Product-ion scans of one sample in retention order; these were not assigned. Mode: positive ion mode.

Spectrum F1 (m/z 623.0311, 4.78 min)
strong (>30%): 540.005 558.016 623.029
medium (5-30%): 125.996 247.933 269.871 348.956 352.019 413.981 415.972 455.990 477.988 478.983 538.903

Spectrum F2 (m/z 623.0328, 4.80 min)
strong (>30%): 475.992 477.994 540.006 623.034
medium (5-30%): 352.971 393.970 395.969 413.973 415.972 416.973 435.981 455.994 541.018 558.011

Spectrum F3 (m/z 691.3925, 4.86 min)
strong (>30%): 357.192
medium (5-30%): 162.973 169.052 170.052 182.231 211.131 212.134 249.107 263.042 305.201 357.247 358.200 433.194 461.072

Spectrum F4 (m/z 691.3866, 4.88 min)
strong (>30%): 357.190
medium (5-30%): 153.057 212.133 235.128 252.896 319.303 349.176 358.198 359.196 375.003 379.168 513.426 515.983 633.230

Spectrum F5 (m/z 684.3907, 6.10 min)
strong (>30%): 270.187
medium (5-30%): 268.171 269.172 271.190
weak (<5%): 437.193

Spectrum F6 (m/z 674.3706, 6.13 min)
strong (>30%): 260.166
medium (5-30%): 258.151 261.171 437.193
weak (<5%): 233.172 259.156 438.207

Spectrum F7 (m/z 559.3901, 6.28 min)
strong (>30%): 270.187 272.203 288.197
medium (5-30%): 271.191 273.206 289.201
weak (<5%): 286.177 288.248

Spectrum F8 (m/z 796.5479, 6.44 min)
strong (>30%): 796.549
medium (5-30%): 142.947 176.096 227.122 300.892 344.201 436.244 437.187 592.049 621.256 647.025 705.328 734.032 760.917

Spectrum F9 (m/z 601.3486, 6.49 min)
strong (>30%): 323.161
medium (5-30%): 282.281 322.273 323.274 324.163 339.289
weak (<5%): 81.067 174.152 239.999 246.975 268.147 283.282 286.228 302.178

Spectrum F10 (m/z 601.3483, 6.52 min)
strong (>30%): 282.279 322.274 323.161
medium (5-30%): 124.943 252.295 283.282 285.297 288.202 298.219 302.222 324.163 338.161 339.294 420.924

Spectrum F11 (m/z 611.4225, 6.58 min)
strong (>30%): 298.220 314.213
medium (5-30%): 197.032 246.076 282.320 296.202 299.221 301.179 302.318 315.217 445.051 475.976 521.184 609.330

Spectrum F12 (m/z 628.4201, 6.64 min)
strong (>30%): 314.213
medium (5-30%): 116.149 163.115 197.130 198.088 202.112 206.150 299.724 302.193 312.203 315.132 315.213 397.990 434.270

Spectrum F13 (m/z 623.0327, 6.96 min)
strong (>30%): 413.973 540.006 541.020 558.025 623.028
medium (5-30%): 188.982 337.225 351.966 376.242 391.969 455.984 475.985 477.990 478.984

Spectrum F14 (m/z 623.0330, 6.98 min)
strong (>30%): 413.974 475.993 477.987 540.008 558.016 623.034
medium (5-30%): 86.045 115.958 247.984 291.932 348.974 393.976 455.988 540.103

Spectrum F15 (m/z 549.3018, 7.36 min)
strong (>30%): 379.170 380.173
medium (5-30%): 149.033 192.182 233.119 242.286 250.864 251.160 275.127 354.272 364.214 381.183 390.276 547.340

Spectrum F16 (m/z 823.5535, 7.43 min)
strong (>30%): 527.320 528.323
medium (5-30%): 381.259 529.329
weak (<5%): 184.083 302.152 357.193 358.200 527.406

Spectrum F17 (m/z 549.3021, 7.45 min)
strong (>30%): 379.172
medium (5-30%): 89.069 104.994 149.019 155.072 182.078 207.134 209.115 233.116 319.227 379.237 380.174 393.325 549.301

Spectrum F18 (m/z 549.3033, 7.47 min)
strong (>30%): 379.175
medium (5-30%): 97.103 104.996 121.066 157.079 213.153 233.114 267.084 271.196 291.235 379.224 380.174 381.178 549.304

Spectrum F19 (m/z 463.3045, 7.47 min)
strong (>30%): 463.306
medium (5-30%): 87.043 116.963 171.062 223.148 260.170 269.115 319.235 337.164 341.320 344.190 345.242 379.117 414.218

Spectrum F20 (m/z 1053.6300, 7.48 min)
strong (>30%): 549.303
medium (5-30%): 189.032 343.144 379.166 527.322 545.305 549.382 550.308 551.306 562.299
weak (<5%): 155.072 199.128 548.317 720.786

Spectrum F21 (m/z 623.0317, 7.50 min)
strong (>30%): 319.224 540.013 558.017 623.033
medium (5-30%): 118.084 153.126 312.018 320.227 352.027 393.971 395.983 415.970 477.990 478.993

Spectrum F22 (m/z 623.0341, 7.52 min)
strong (>30%): 264.267 319.223 329.954 415.977 475.993 477.988 540.012 558.022 623.033
medium (5-30%): 149.136 252.270 393.976 457.982 620.925

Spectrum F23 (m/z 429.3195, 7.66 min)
strong (>30%): 429.321
medium (5-30%): 147.088 159.066 161.000 167.069 172.072 207.096 277.998 287.194 294.145 309.281 324.332 329.708 384.247

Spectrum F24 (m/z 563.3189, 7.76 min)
strong (>30%): 379.175 393.188
medium (5-30%): 84.083 104.996 161.028 311.263 325.202 365.148 380.179 393.242 443.034 501.333 534.364 563.322

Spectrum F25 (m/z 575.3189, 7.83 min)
strong (>30%): 379.172 380.177
medium (5-30%): 86.098 104.995 138.058 163.115 233.115 249.170 276.806 290.209 309.260 380.245 382.193 403.199

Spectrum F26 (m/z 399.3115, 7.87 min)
strong (>30%): 399.311
medium (5-30%): 98.984 101.984 114.057 118.094 133.068 174.115 183.115 184.074 256.853 362.687 372.305 384.298 397.247

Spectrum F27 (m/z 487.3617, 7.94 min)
strong (>30%): 487.361
medium (5-30%): 102.094 129.108 135.126 154.131 174.125 217.030 277.130 281.152 283.092 306.184 312.203 462.938 485.387

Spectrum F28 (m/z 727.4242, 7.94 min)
strong (>30%): 435.308 727.426
medium (5-30%): 133.086 146.986 151.157 217.180 263.277 343.224 377.265 388.240 531.268 581.377 582.378 666.487

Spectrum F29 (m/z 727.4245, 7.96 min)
strong (>30%): 435.308 727.419
medium (5-30%): 315.111 333.112 377.270 436.303 437.324 503.252 542.497 543.490 581.372 582.379 589.522 685.439

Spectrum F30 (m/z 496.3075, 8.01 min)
strong (>30%): 260.165
medium (5-30%): 122.107 149.908 162.058 164.931 173.149 174.073 176.049 176.091 194.088 226.117 228.088 252.046 261.169

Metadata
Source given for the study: Homo sapiens
Instrument: maXis
Preparation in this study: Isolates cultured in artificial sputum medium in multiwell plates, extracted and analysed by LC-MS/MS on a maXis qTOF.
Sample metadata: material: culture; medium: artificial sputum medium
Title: CF Strains ASM Media
Repository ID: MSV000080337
